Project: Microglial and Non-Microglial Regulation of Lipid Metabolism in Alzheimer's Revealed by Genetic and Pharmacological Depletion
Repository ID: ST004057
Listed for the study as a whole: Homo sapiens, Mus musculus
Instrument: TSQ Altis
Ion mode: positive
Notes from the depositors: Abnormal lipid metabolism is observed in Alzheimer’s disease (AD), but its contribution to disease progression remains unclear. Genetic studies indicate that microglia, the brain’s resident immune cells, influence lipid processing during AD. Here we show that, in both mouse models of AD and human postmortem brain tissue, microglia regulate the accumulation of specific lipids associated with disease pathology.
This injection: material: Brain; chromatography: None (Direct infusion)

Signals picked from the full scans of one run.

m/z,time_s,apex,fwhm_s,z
856.9,29,4.0e5,7,-
544.5,29,3.8e5,4,-
935.3,29,3.5e5,3,1
937.4,29,3.4e5,6,1
905.9,29,3.4e5,13,-
958.3,29,3.4e5,9,-
978.5,29,3.4e5,4,-
875.2,29,2.7e5,3,-
669.4,29,1.1e6,5,-
567.7,29,7.9e5,4,-
567.2,29,7.3e5,6,-
780.7,29,7.1e5,4,-
898.6,29,5.9e5,10,-
568.4,29,5.8e5,18,-
582.7,29,5.7e5,6,-
662.3,29,5.4e5,4,-
675.1,29,4.8e5,5,-
709.6,29,4.7e5,4,-
687.8,29,4.5e5,10,-
890.7,29,4.2e5,7,1
871.6,29,3.9e5,11,-
998.2,29,3.8e5,14,-
963.7,29,3.7e5,3,-
953.5,29,3.7e5,3,1
894.9,29,3.7e5,6,-
677.6,29,3.6e5,2,-
968.4,29,3.6e5,12,-
991.7,29,3.5e5,10,-
735.8,29,3.3e5,3,-
989.4,29,3.1e5,4,-
965.9,29,3.0e5,3,-
919.3,29,2.8e5,3,-
895.4,30,5.8e5,8,-
717.5,30,5.2e5,8,-
659.6,30,5.1e5,3,-
763.5,30,5.1e5,10,-
903.6,30,4.8e5,9,-
801.8,30,4.8e5,5,-
869.8,30,4.7e5,2,1
881.8,30,4.5e5,8,-
843.7,30,4.3e5,5,-
934.7,30,4.0e5,4,-
660.6,30,3.8e5,9,-
973.4,30,3.7e5,3,-
940.3,30,3.6e5,16,-
892.2,30,3.5e5,4,-
983.7,30,3.4e5,6,-
638.7,30,3.2e5,5,-
856.0,30,3.1e5,3,-
543.8,30,2.8e5,5,-
996.2,30,2.8e5,3,-
912.1,30,2.7e5,6,-
988.0,30,2.6e5,3,-
596.7,30,2.5e5,8,-
961.1,30,2.4e5,3,-
650.5,30,4.8e5,3,-
690.6,30,3.9e5,10,-
685.0,30,3.7e5,4,-
586.6,30,3.7e5,2,-
990.2,30,3.3e5,4,-
909.9,30,3.2e5,2,-
715.0,30,3.0e5,4,-
884.3,30,2.9e5,7,-
960.5,30,2.9e5,2,-
600.4,31,5.1e5,5,-
591.4,31,4.6e5,3,-
640.8,31,3.2e5,8,-
527.9,31,2.7e5,3,-
627.9,31,2.7e5,5,-
760.5,32,2.8e6,3,1
734.5,32,1.4e6,3,-
674.4,32,1.3e6,3,1
661.6,33,2.9e5,6,-
949.6,33,4.3e5,2,-
991.0,34,2.3e5,8,-
824.4,34,2.3e5,12,-
575.1,35,3.5e5,5,-
723.2,35,2.7e5,5,-
501.3,36,9.8e5,2,-
502.2,36,6.3e5,2,-
865.6,36,2.4e5,18,-
834.9,36,2.6e5,6,-
671.4,36,2.6e5,21,-
678.5,36,2.3e5,14,-
612.5,37,3.1e5,7,1
969.3,37,2.9e5,5,1
732.2,37,2.6e5,9,-
527.4,37,2.6e5,8,-
567.3,37,2.4e5,8,-
557.8,38,2.4e5,4,-
745.5,38,3.3e5,10,-
642.4,38,2.5e5,8,-
524.2,39,5.4e5,7,-
961.8,39,2.5e5,5,-
592.5,39,2.8e5,8,-
743.1,39,2.5e5,5,-
639.1,39,2.4e5,7,-
858.4,40,3.7e5,6,-
857.5,40,3.3e5,3,-
636.0,40,2.8e5,5,-
730.2,40,2.5e5,3,-
600.2,40,2.4e5,15,-
616.6,40,4.1e5,8,-
646.6,40,3.0e5,4,-
713.0,40,2.5e5,7,-
575.2,41,4.5e5,10,-
707.4,41,2.6e5,6,-
656.6,41,2.5e5,8,-
737.0,42,3.6e5,7,-
556.8,42,2.3e5,5,-
664.8,42,2.3e5,5,-
935.7,43,2.5e5,2,1
935.2,43,2.3e5,7,-
719.3,43,2.3e5,19,-
704.9,43,2.4e5,6,-
864.5,44,3.4e5,2,-
864.0,44,2.9e5,4,-
748.1,44,2.4e5,5,-
658.5,44,2.8e5,20,-
811.8,44,2.7e5,3,-
971.6,45,2.3e5,14,1
644.7,45,2.3e5,10,-
851.5,46,5.2e5,3,-
853.6,46,3.6e5,5,-
746.3,46,2.9e5,10,-
703.2,46,2.8e5,3,-
524.8,46,2.7e5,11,-
962.6,46,2.5e5,17,1
944.4,46,2.3e5,7,-
719.6,46,3.0e5,6,1
591.2,46,2.9e5,8,-
628.2,46,2.3e5,9,-
595.2,47,4.9e5,16,-
779.4,47,3.2e5,15,-
744.9,47,2.5e5,5,-
928.5,47,2.3e5,17,-
578.5,47,1.1e6,2,1
580.0,47,2.8e5,4,-
690.3,48,3.2e5,6,-
555.2,48,2.7e5,11,-
575.5,48,2.4e5,4,-
689.4,48,3.3e5,13,-
801.1,48,3.0e5,4,-
773.7,48,3.0e5,10,-
583.5,48,2.4e5,4,-
915.4,49,5.3e5,3,-
861.2,49,2.7e5,5,-
914.5,49,2.6e5,9,-
585.3,49,4.0e5,13,-
785.2,49,2.4e5,6,-
596.1,50,6.9e5,2,1
672.5,50,2.9e5,17,-
596.6,50,2.9e5,6,-
686.4,50,6.4e5,2,1
840.2,50,3.3e5,5,-
582.8,50,2.6e5,3,-
949.5,51,3.9e5,4,1
745.2,51,3.7e5,5,-
761.7,51,3.2e5,4,-
748.4,51,2.9e5,13,-
589.9,51,2.3e5,2,-
646.3,51,3.5e5,11,-
558.9,51,2.6e5,5,-
535.2,51,2.5e5,11,-
545.3,52,9.0e5,2,-
543.2,52,6.4e5,2,-
542.3,52,3.0e5,10,-
757.8,52,2.6e5,12,-
930.0,52,3.1e5,9,-
844.7,52,2.9e5,257,1
920.3,52,2.3e5,10,-
996.4,52,2.3e5,3,1
620.2,53,3.8e5,3,-
872.5,53,3.0e5,252,-
623.3,53,2.8e5,259,-
993.6,53,2.7e5,5,-
815.5,54,6.4e5,3,-
822.8,54,2.5e5,4,-
511.3,54,2.5e5,19,-
613.3,54,4.6e5,6,-
611.4,54,4.4e5,249,-
612.3,54,4.0e5,3,-
577.0,54,3.1e5,4,-
933.8,54,2.8e5,3,-
833.4,55,3.3e5,5,-
573.4,55,3.0e5,6,-
831.6,55,2.8e5,7,-
699.3,55,2.7e5,10,-
687.9,55,2.6e5,5,-
821.2,55,2.3e5,4,1
829.4,55,4.6e5,3,-
828.4,55,4.5e5,3,-
546.6,55,3.7e5,2,-
882.5,55,2.5e5,251,-
626.4,56,4.8e5,3,-
629.3,56,3.7e5,255,-
754.2,56,3.2e5,5,-
624.7,56,2.7e5,4,1
621.5,56,2.5e5,246,-
765.8,57,2.8e5,248,-
